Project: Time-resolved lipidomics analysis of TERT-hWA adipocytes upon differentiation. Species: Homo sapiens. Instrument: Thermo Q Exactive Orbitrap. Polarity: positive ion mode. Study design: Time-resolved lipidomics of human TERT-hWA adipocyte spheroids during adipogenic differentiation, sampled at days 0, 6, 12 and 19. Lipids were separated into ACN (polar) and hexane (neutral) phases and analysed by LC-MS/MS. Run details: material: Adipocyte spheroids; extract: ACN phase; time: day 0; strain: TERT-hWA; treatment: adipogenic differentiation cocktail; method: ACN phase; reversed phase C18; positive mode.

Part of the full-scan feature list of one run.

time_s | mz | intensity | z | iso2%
156 | 340.2486 | 6.3e4 | - | -
156 | 368.2798 | 6.0e4 | - | -
156 | 419.2772 | 5.0e4 | - | -
156 | 362.8533 | 5.0e4 | - | -
156 | 260.1496 | 2.0e4 | - | -
159 | 304.8945 | 1.3e5 | - | -
159 | 385.1784 | 6.8e4 | - | -
159 | 311.2207 | 2.9e4 | - | -
159 | 285.2426 | 2.9e4 | - | -
159 | 298.2455 | 2.4e4 | - | -
159 | 296.8628 | 2.1e4 | - | -
159 | 251.1277 | 2.0e4 | - | -
162 | 288.9221 | 1.3e5 | - | -
162 | 496.3850 | 1.2e5 | - | -
162 | 380.2797 | 7.0e4 | - | -
162 | 375.2509 | 5.7e4 | - | -
162 | 339.2144 | 4.2e4 | - | -
162 | 310.8510 | 3.5e4 | - | -
162 | 504.3056 | 3.1e4 | - | -
162 | 290.1348 | 2.3e4 | - | -
162 | 644.8322 | 2.1e4 | - | -
165 | 354.3005 | 1.5e5 | - | -
165 | 326.2691 | 1.5e5 | - | -
165 | 702.5369 | 7.4e4 | 1 | -
165 | 332.8402 | 2.7e4 | - | -
165 | 276.2617 | 2.7e4 | - | -
165 | 514.8143 | 2.7e4 | - | -
165 | 306.1913 | 2.4e4 | - | -
167 | 452.3581 | 1.5e5 | - | -
167 | 298.3471 | 5.4e4 | - | -
167 | 516.3892 | 4.8e4 | - | -
167 | 629.5034 | 2.4e4 | - | -
167 | 330.2280 | 2.3e4 | - | -
167 | 432.8378 | 2.1e4 | - | -
170 | 576.3782 | 1.4e5 | - | -
170 | 452.3375 | 9.7e4 | - | -
170 | 664.4306 | 9.2e4 | - | -
170 | 342.3005 | 7.1e4 | - | -
170 | 515.3843 | 6.2e4 | - | -
170 | 500.7866 | 2.0e4 | - | -
170 | 344.2796 | 1.9e4 | - | -
173 | 508.3415 | 5.7e4 | - | -
173 | 546.3566 | 4.1e4 | - | -
173 | 472.3641 | 3.9e4 | - | -
175 | 385.1540 | 4.6e4 | - | -
175 | 428.3377 | 3.3e4 | - | -
175 | 350.2540 | 1.8e4 | - | -
178 | 343.2269 | 8.0e4 | - | -
178 | 388.2703 | 7.9e4 | - | -
178 | 378.3006 | 5.2e4 | - | -
178 | 380.1989 | 4.9e4 | - | -
178 | 446.8264 | 3.2e4 | - | -
178 | 364.1755 | 3.2e4 | - | -
178 | 321.2412 | 2.8e4 | - | -
178 | 272.9449 | 2.2e4 | - | -
181 | 400.3426 | 1.1e5 | - | -
181 | 372.8821 | 8.8e4 | - | -
181 | 394.3175 | 6.0e4 | - | -
181 | 496.8267 | 2.5e4 | - | -
181 | 604.7906 | 2.1e4 | - | -
181 | 426.8020 | 1.8e4 | - | -
183 | 372.3477 | 4.7e4 | - | -
183 | 392.2653 | 2.1e4 | - | -
186 | 415.1864 | 6.1e4 | - | -
186 | 392.3371 | 5.4e4 | - | -
186 | 318.1660 | 2.7e4 | - | -
186 | 276.1809 | 2.4e4 | - | -
186 | 538.7998 | 2.3e4 | - | -
186 | 269.1749 | 2.2e4 | - | -
186 | 266.1964 | 2.1e4 | - | -
188 | 401.2324 | 7.2e4 | - | -
188 | 323.2214 | 3.2e4 | - | -
188 | 273.2212 | 3.0e4 | - | -
188 | 336.2381 | 2.8e4 | - | -
188 | 400.1678 | 2.8e4 | - | -
188 | 292.2122 | 2.4e4 | - | -
188 | 684.8038 | 2.2e4 | - | -
191 | 418.2589 | 9.1e4 | - | -
191 | 466.3744 | 2.8e4 | - | -
191 | 366.2640 | 2.7e4 | - | -
194 | 578.3485 | 8.0e4 | - | -
194 | 399.1777 | 3.1e4 | - | -
196 | 329.2452 | 1.3e5 | - | -
196 | 320.2796 | 9.8e4 | - | -
196 | 399.3946 | 8.6e4 | - | -
196 | 376.3188 | 7.9e4 | - | -
196 | 348.3109 | 6.7e4 | - | -
196 | 342.3370 | 3.0e4 | - | -
199 | 518.3227 | 1.1e5 | - | -
199 | 659.5139 | 4.2e4 | - | -
199 | 394.2959 | 2.2e4 | - | -
202 | 550.3755 | 1.5e5 | - | -
202 | 687.3567 | 1.1e5 | 1 | -
202 | 450.3217 | 9.5e4 | - | -
202 | 567.3556 | 8.5e4 | - | -
202 | 527.3866 | 8.3e4 | - | -
202 | 299.2218 | 8.3e4 | - | -
202 | 516.3908 | 7.9e4 | - | -
202 | 609.3405 | 7.6e4 | - | -
202 | 359.2542 | 5.9e4 | - | -
202 | 671.3304 | 5.6e4 | - | -
202 | 755.3428 | 5.4e4 | - | -
202 | 418.8100 | 4.0e4 | - | -
202 | 266.1390 | 2.6e4 | - | -
202 | 260.1495 | 2.5e4 | - | -
202 | 294.1915 | 2.3e4 | - | -
204 | 615.4875 | 7.7e4 | - | -
204 | 544.3369 | 6.1e4 | - | -
204 | 397.3793 | 5.8e4 | - | -
204 | 355.2816 | 5.6e4 | - | -
204 | 374.3033 | 5.6e4 | - | -
204 | 677.3274 | 4.3e4 | - | -
204 | 259.2056 | 4.2e4 | - | -
204 | 555.3968 | 3.9e4 | - | -
204 | 290.1347 | 3.0e4 | - | -
204 | 272.9444 | 2.4e4 | - | -
204 | 484.4117 | 2.2e4 | - | -
207 | 328.3576 | 1.5e5 | 1 | -
207 | 409.2930 | 6.0e4 | - | -
207 | 432.3692 | 5.9e4 | - | -
207 | 390.2854 | 5.6e4 | - | -
207 | 427.2457 | 3.8e4 | - | -
207 | 356.3160 | 3.4e4 | - | -
207 | 309.2834 | 2.7e4 | - | -
207 | 313.2362 | 2.7e4 | - | -
210 | 486.3461 | 1.5e5 | - | -
210 | 472.3636 | 1.2e5 | - | -
210 | 480.3094 | 9.1e4 | - | -
210 | 453.3411 | 3.2e4 | - | -
210 | 261.2215 | 3.2e4 | - | -
210 | 313.1622 | 3.0e4 | - | -
210 | 394.2591 | 2.5e4 | - | -
213 | 448.3638 | 6.2e4 | - | -
213 | 254.2480 | 3.1e4 | - | -
213 | 268.1546 | 2.3e4 | - | -
215 | 601.3355 | 1.2e5 | - | -
215 | 455.3458 | 1.0e5 | - | -
215 | 422.3845 | 1.0e5 | 1 | -
215 | 451.3254 | 2.8e4 | - | -
215 | 261.1099 | 2.8e4 | - | -
218 | 637.3054 | 1.2e5 | - | -
218 | 377.3264 | 6.8e4 | - | -
218 | 346.2954 | 2.4e4 | - | -
221 | 526.3153 | 6.9e4 | - | -
221 | 411.1722 | 4.8e4 | - | -
221 | 539.3197 | 4.0e4 | - | -
221 | 422.3485 | 3.6e4 | - | -
221 | 432.7986 | 3.3e4 | - | -
221 | 389.2685 | 2.3e4 | - | -
221 | 374.3267 | 2.0e4 | - | -
223 | 428.3376 | 1.1e5 | - | -
223 | 456.2303 | 8.8e4 | 1 | -
223 | 766.7787 | 2.7e4 | - | -
226 | 424.8975 | 6.3e4 | - | -
226 | 666.4348 | 4.8e4 | - | -
226 | 357.2037 | 2.7e4 | - | -
229 | 578.3486 | 9.4e4 | - | -
229 | 550.8440 | 2.2e4 | - | -
231 | 614.3326 | 7.2e4 | - | -
231 | 334.2950 | 2.9e4 | - | -
237 | 510.3549 | 1.1e5 | - | -
237 | 524.3755 | 9.8e4 | - | -
237 | 482.3610 | 3.8e4 | - | -
237 | 442.8274 | 3.5e4 | - | -
237 | 300.1808 | 3.2e4 | - | -
239 | 755.5322 | 1.2e5 | - | -
239 | 488.3955 | 1.0e5 | - | -
239 | 509.6994 | 9.4e4 | 3 | -
239 | 474.3790 | 8.1e4 | - | -
239 | 384.3114 | 7.0e4 | - | -
239 | 344.3162 | 5.9e4 | - | -
239 | 374.8393 | 5.1e4 | - | -
239 | 273.1388 | 4.6e4 | - | -
239 | 275.2372 | 3.9e4 | - | -
239 | 486.7978 | 3.4e4 | - | -
239 | 554.7853 | 3.0e4 | - | -
239 | 332.8400 | 3.0e4 | - | -
239 | 297.2791 | 2.9e4 | - | -
239 | 287.1545 | 2.8e4 | - | -
242 | 373.2378 | 1.2e5 | - | -
242 | 440.8697 | 8.6e4 | - | -
242 | 416.8129 | 7.1e4 | - | -
242 | 332.2433 | 3.3e4 | - | -
242 | 388.2546 | 3.3e4 | - | -
242 | 276.1809 | 3.0e4 | - | -
242 | 375.8446 | 2.8e4 | - | -
242 | 430.4093 | 2.7e4 | - | -
242 | 776.8068 | 2.5e4 | - | -
242 | 283.2260 | 2.5e4 | - | -
245 | 447.2490 | 1.2e5 | - | -
245 | 425.2670 | 1.1e5 | - | -
245 | 508.8574 | 5.9e4 | - | -
245 | 478.4393 | 5.7e4 | - | -
245 | 311.2947 | 2.4e4 | - | -
245 | 392.2652 | 2.3e4 | - | -
247 | 369.3843 | 6.1e4 | - | -
247 | 299.2583 | 5.6e4 | - | -
247 | 280.0970 | 2.6e4 | - | -
247 | 423.2920 | 2.4e4 | - | -
250 | 301.2933 | 3.8e4 | - | -
250 | 538.8003 | 2.7e4 | - | -
250 | 401.4106 | 2.6e4 | - | -
250 | 672.7776 | 2.2e4 | - | -
253 | 422.3481 | 3.4e4 | - | -
253 | 323.1902 | 2.8e4 | - | -
253 | 295.9567 | 2.4e4 | - | -
255 | 389.2090 | 1.1e5 | - | -
255 | 376.3185 | 5.4e4 | - | -
255 | 399.3947 | 5.0e4 | - | -
255 | 378.3346 | 2.9e4 | - | -
255 | 309.2039 | 2.7e4 | - | -
255 | 427.2465 | 2.4e4 | - | -
258 | 428.3740 | 5.5e4 | - | -
258 | 293.2883 | 2.7e4 | - | -
261 | 457.3295 | 1.0e5 | - | -
261 | 326.3055 | 5.8e4 | - | -
261 | 356.3526 | 5.0e4 | - | -
261 | 504.3700 | 5.0e4 | - | -
261 | 644.8322 | 3.0e4 | - | -
261 | 295.1520 | 2.3e4 | - | -
264 | 385.3789 | 9.7e4 | - | -
264 | 427.3898 | 8.6e4 | - | -
264 | 358.3318 | 8.4e4 | - | -
264 | 371.1014 | 8.1e4 | - | -
264 | 566.8146 | 2.9e4 | - | -
264 | 370.3685 | 2.6e4 | - | -
264 | 349.2372 | 2.5e4 | - | -
264 | 420.3325 | 2.4e4 | - | -
266 | 650.4417 | 7.1e4 | - | -
266 | 330.3004 | 4.9e4 | - | -
266 | 335.2557 | 3.4e4 | - | -
266 | 265.1799 | 2.4e4 | - | -
269 | 441.3003 | 7.1e4 | - | -
269 | 560.8725 | 3.0e4 | - | -
269 | 450.3796 | 2.8e4 | - | -
269 | 688.7633 | 2.3e4 | - | -
271 | 485.3266 | 1.4e5 | - | -
271 | 1052.7683 | 1.1e5 | - | -
271 | 391.3416 | 9.4e4 | - | -
274 | 394.2947 | 4.7e4 | - | -
274 | 380.1989 | 2.4e4 | - | -
277 | 425.3056 | 8.1e4 | - | -
279 | 347.3158 | 1.3e5 | - | -
279 | 546.3546 | 6.1e4 | - | -
279 | 552.4033 | 4.8e4 | - | -
279 | 492.8848 | 4.5e4 | - | -
279 | 576.8448 | 3.9e4 | - | -
279 | 486.3586 | 3.9e4 | - | -
279 | 604.7906 | 3.8e4 | - | -
282 | 622.1056 | 5.4e4 | - | -
285 | 482.3248 | 1.6e5 | - | -
285 | 399.1782 | 3.1e4 | - | -
285 | 564.8144 | 2.8e4 | - | -
285 | 320.2434 | 2.7e4 | - | -
285 | 260.1495 | 2.6e4 | - | -
287 | 386.3264 | 1.2e5 | - | -
287 | 389.2090 | 9.7e4 | - | -
287 | 294.2642 | 3.3e4 | - | -
287 | 271.2271 | 3.1e4 | - | -
287 | 406.2443 | 2.7e4 | - | -
287 | 680.4805 | 2.7e4 | - | -
290 | 577.7450 | 1.3e5 | 3 | -
290 | 325.2713 | 6.5e4 | - | -
290 | 536.1660 | 6.0e4 | - | -
290 | 385.3509 | 3.9e4 | - | -
290 | 329.1575 | 2.9e4 | - | -
290 | 287.1543 | 2.7e4 | - | -
293 | 563.0692 | 1.4e5 | 3 | -
293 | 385.2352 | 7.6e4 | - | -
293 | 334.2952 | 3.5e4 | - | -
293 | 390.2490 | 3.4e4 | - | -
293 | 453.8609 | 3.2e4 | - | -
293 | 480.3892 | 3.2e4 | - | -
293 | 253.2162 | 3.0e4 | - | -
295 | 813.5737 | 1.1e5 | - | -
295 | 450.3794 | 5.2e4 | - | -
295 | 488.3743 | 4.4e4 | - | -
295 | 462.1470 | 3.8e4 | - | -
295 | 422.3040 | 3.4e4 | - | -
295 | 276.2172 | 3.1e4 | - | -
295 | 834.7655 | 2.8e4 | - | -
298 | 429.4056 | 1.5e5 | 1 | -
298 | 791.5602 | 1.5e5 | - | -
298 | 360.8507 | 5.0e4 | - | -
301 | 363.2531 | 1.4e5 | - | -
303 | 356.2794 | 1.1e5 | - | -
303 | 466.4108 | 5.5e4 | - | -
303 | 688.7626 | 3.4e4 | - | -
303 | 391.2506 | 3.4e4 | - | -
303 | 319.2844 | 3.3e4 | - | -
303 | 378.2124 | 2.7e4 | - | -
303 | 295.1522 | 2.5e4 | - | -
306 | 406.3521 | 5.5e4 | - | -
306 | 330.2639 | 3.2e4 | - | -
306 | 306.1914 | 3.1e4 | - | -
306 | 265.1797 | 2.8e4 | - | -
309 | 340.3939 | 1.4e5 | 1 | -
309 | 409.3127 | 1.1e5 | - | -
309 | 399.2511 | 5.3e4 | - | -
309 | 399.2661 | 4.0e4 | - | -
309 | 486.7976 | 3.5e4 | - | -
309 | 373.0697 | 3.1e4 | - | -
309 | 348.2383 | 3.1e4 | - | -
311 | 271.2269 | 3.9e4 | - | -
311 | 702.5370 | 3.6e4 | - | -
311 | 317.8857 | 3.5e4 | - | -
311 | 294.2642 | 3.5e4 | - | -
311 | 262.2532 | 3.2e4 | - | -
314 | 317.3052 | 1.2e5 | - | -
314 | 927.5022 | 5.7e4 | - | -
314 | 444.3233 | 5.2e4 | - | -
314 | 911.5285 | 4.0e4 | - | -
314 | 364.2567 | 4.0e4 | - | -
314 | 585.4771 | 3.2e4 | - | -
314 | 283.2257 | 2.9e4 | - | -
314 | 360.2382 | 2.9e4 | - | -
317 | 466.3295 | 1.4e5 | - | -
317 | 362.3630 | 8.3e4 | - | -
317 | 514.8759 | 3.5e4 | - | -
317 | 276.2171 | 3.4e4 | - | -
317 | 606.7876 | 3.2e4 | - | -
317 | 404.2646 | 3.2e4 | - | -
317 | 436.3828 | 2.9e4 | - | -
317 | 285.2425 | 2.8e4 | - | -
319 | 358.8542 | 1.3e5 | - | -
319 | 374.3269 | 5.1e4 | - | -
319 | 339.2876 | 4.5e4 | - | -
319 | 496.8267 | 4.0e4 | - | -
319 | 251.0002 | 3.1e4 | - | -
322 | 698.7922 | 5.1e4 | - | -
322 | 752.7908 | 2.7e4 | - | -
325 | 426.8420 | 1.4e5 | - | -
325 | 385.8733 | 3.4e4 | - | -
325 | 427.2458 | 3.0e4 | - | -
325 | 672.7778 | 2.8e4 | - | -
328 | 340.2118 | 2.8e4 | - | -
330 | 805.5502 | 9.8e4 | - | -
330 | 337.2350 | 5.0e4 | - | -
330 | 357.3001 | 4.4e4 | - | -
330 | 464.3944 | 4.0e4 | - | -
330 | 330.2279 | 3.2e4 | - | -
330 | 391.3417 | 3.1e4 | - | -
333 | 494.8298 | 1.1e5 | - | -
333 | 379.2821 | 4.1e4 | - | -
333 | 280.2122 | 3.4e4 | - | -
333 | 798.2634 | 3.4e4 | 3 | -
333 | 334.2951 | 3.2e4 | - | -
336 | 562.8177 | 9.0e4 | - | -
336 | 391.3058 | 8.9e4 | - | -
336 | 436.3673 | 6.3e4 | - | -
336 | 819.5171 | 5.8e4 | - | -
336 | 413.2896 | 5.7e4 | - | -
336 | 391.3187 | 4.0e4 | - | -
336 | 310.9130 | 3.9e4 | - | -
336 | 293.1731 | 3.7e4 | - | -
336 | 307.3036 | 3.1e4 | - | -
336 | 468.8912 | 2.8e4 | - | -
338 | 290.8668 | 1.5e5 | - | -
338 | 436.3177 | 1.1e5 | - | -
338 | 473.3220 | 6.5e4 | - | -
338 | 362.3266 | 5.3e4 | - | -
338 | 507.3692 | 4.5e4 | - | -
338 | 872.5653 | 4.2e4 | - | -
338 | 449.3382 | 3.9e4 | - | -
338 | 328.2485 | 3.7e4 | - | -
338 | 295.1522 | 3.5e4 | - | -
341 | 420.3687 | 1.1e5 | - | -
341 | 478.3530 | 7.7e4 | - | -
341 | 413.2437 | 6.3e4 | - | -
341 | 592.4033 | 5.2e4 | - | -
341 | 392.2662 | 4.8e4 | - | -
341 | 308.2070 | 4.1e4 | - | -
341 | 557.4459 | 3.9e4 | - | -
341 | 427.8469 | 3.5e4 | - | -
341 | 400.9035 | 3.0e4 | - | -
344 | 436.3739 | 1.3e5 | - | -
344 | 391.3111 | 1.2e5 | - | -
344 | 391.2635 | 1.1e5 | - | -
344 | 948.7206 | 8.2e4 | - | -
344 | 481.2546 | 4.9e4 | - | -
344 | 484.8009 | 4.5e4 | - | -
344 | 261.1485 | 4.4e4 | - | -
344 | 428.8388 | 4.4e4 | - | -
344 | 299.2582 | 3.0e4 | - | -
347 | 436.3998 | 1.4e5 | - | -
347 | 292.8636 | 7.0e4 | - | -
347 | 399.1780 | 4.4e4 | - | -
347 | 470.8124 | 4.1e4 | - | -
347 | 646.4602 | 3.8e4 | - | -
347 | 385.8734 | 3.7e4 | - | -
347 | 480.3899 | 3.5e4 | - | -
349 | 472.4365 | 1.4e5 | - | -
349 | 444.4049 | 1.1e5 | - | -
349 | 458.4206 | 8.1e4 | - | -
349 | 547.4116 | 4.9e4 | - | -
349 | 260.1940 | 4.7e4 | - | -
349 | 538.8003 | 3.9e4 | - | -
349 | 390.2491 | 3.4e4 | - | -
349 | 332.2433 | 3.2e4 | - | -
352 | 620.7758 | 4.7e4 | - | -
